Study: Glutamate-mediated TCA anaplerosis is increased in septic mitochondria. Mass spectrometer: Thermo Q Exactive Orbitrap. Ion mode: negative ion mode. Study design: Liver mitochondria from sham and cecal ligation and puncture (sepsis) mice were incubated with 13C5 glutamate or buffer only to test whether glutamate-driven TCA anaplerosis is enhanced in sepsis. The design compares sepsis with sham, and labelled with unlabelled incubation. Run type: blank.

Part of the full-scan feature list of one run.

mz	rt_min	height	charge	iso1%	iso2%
378.188	11.13	1.8e5	-	-	-
225.036	11.14	2.3e5	-	-	-
199.059	11.17	4.9e5	-	-	-
117.056	11.19	2.3e6	1	6	-
311.073	11.19	2.3e5	-	-	-
243.086	11.19	2.2e5	-	-	-
119.035	11.22	6.6e5	-	-	-
154.948	11.27	1.7e5	-	-	-
119.035	11.28	6.2e5	-	-	-
230.177	11.28	5.5e5	-	-	-
234.135	11.28	4.7e5	1	15	-
105.044	11.30	2.6e5	-	-	-
174.020	11.32	2.4e5	-	-	-
161.025	11.32	1.2e5	-	-	-
150.056	11.33	3.8e5	-	-	-
163.004	11.33	3.0e5	-	-	-
122.061	11.33	2.8e5	-	-	-
134.025	11.33	2.6e5	-	-	-
144.046	11.33	2.1e5	-	-	-
86.061	11.33	1.9e5	-	-	-
145.041	11.33	1.4e5	-	-	-
205.010	11.36	1.1e5	-	-	-
307.039	11.39	1.4e5	-	-	-
296.185	11.40	4.7e5	-	-	-
243.086	11.53	1.7e5	-	-	-
141.020	11.56	1.9e5	-	-	-
110.976	11.63	1.3e6	-	-	-
119.035	11.63	5.1e5	-	-	-
119.035	11.66	5.5e5	-	-	-
99.009	11.71	1.6e6	1	4	-
213.039	11.71	1.1e6	1	7	-
131.035	11.72	9.4e5	1	5	4
295.042	11.72	1.6e5	-	-	-
257.065	11.72	1.2e5	-	-	-
119.035	11.76	4.6e5	-	-	-
119.035	11.81	4.6e5	-	-	-
114.093	11.81	3.9e5	-	-	-
117.056	11.84	2.8e6	-	-	-
130.944	11.84	8.3e5	-	-	-
117.929	11.84	4.7e5	-	-	-
117.919	11.84	1.2e5	-	-	-
99.926	11.85	8.5e5	-	-	-
113.926	11.85	2.1e5	-	-	-
132.924	11.85	2.0e5	-	-	-
114.934	11.85	1.9e5	-	-	-
118.927	11.85	1.1e5	-	-	-
300.128	11.86	1.3e5	-	-	-
100.934	11.87	8.4e5	-	-	-
213.075	11.92	1.4e5	-	-	-
118.030	11.93	5.3e5	-	-	-
99.045	11.93	4.5e5	-	-	-
118.059	11.93	1.6e5	-	-	-
199.059	11.96	5.2e5	-	-	-
280.160	11.97	4.8e5	-	-	-
172.958	11.97	2.3e5	-	-	-
119.035	12.00	4.7e5	-	-	-
286.240	12.02	1.6e5	-	-	-
200.166	12.03	3.6e5	-	-	-
145.051	12.03	2.1e5	-	-	-
119.035	12.08	4.2e5	-	-	-
119.035	12.11	3.9e5	-	-	-
156.998	12.14	1.2e5	-	-	-
211.059	12.18	2.1e5	-	-	-
129.056	12.19	1.3e6	1	7	-
111.045	12.19	1.5e5	-	-	-
98.972	12.27	3.9e5	-	-	-
300.128	12.27	1.4e5	-	-	-
119.035	12.28	4.1e5	-	-	-
352.159	12.34	4.7e5	-	-	-
114.934	12.34	2.4e5	-	-	-
99.926	12.35	1.1e6	-	-	-
116.921	12.35	6.3e5	1	8	-
117.929	12.35	5.9e5	-	-	-
117.919	12.35	1.7e5	-	-	-
147.067	12.35	1.5e5	-	-	-
134.895	12.35	1.4e5	-	-	-
101.934	12.35	1.1e5	-	-	-
113.926	12.36	2.9e5	-	-	-
100.934	12.37	1.1e6	-	-	-
132.924	12.37	2.9e5	-	-	-
119.035	12.41	3.8e5	-	-	-
131.945	12.41	1.4e5	-	-	-
130.944	12.42	1.2e6	-	-	-
118.927	12.42	1.4e5	-	-	-
100.926	12.45	1.2e5	-	-	-
218.140	12.48	1.6e6	1	11	-
99.045	12.48	5.0e5	-	-	-
96.976	12.49	4.6e5	-	-	-
101.025	12.57	1.9e6	-	-	-
114.093	12.61	6.4e5	-	-	-
87.047	12.61	1.4e5	-	-	-
280.160	12.64	6.1e5	-	-	-
119.035	12.64	3.2e5	-	-	-
110.992	12.66	1.5e5	-	-	-
119.035	12.77	4.3e5	-	-	-
272.224	12.80	1.3e5	-	-	-
145.051	12.81	1.3e5	-	-	-
173.082	12.99	4.1e5	1	9	-
213.075	13.04	1.3e5	-	-	-
94.981	13.08	3.2e5	-	-	-
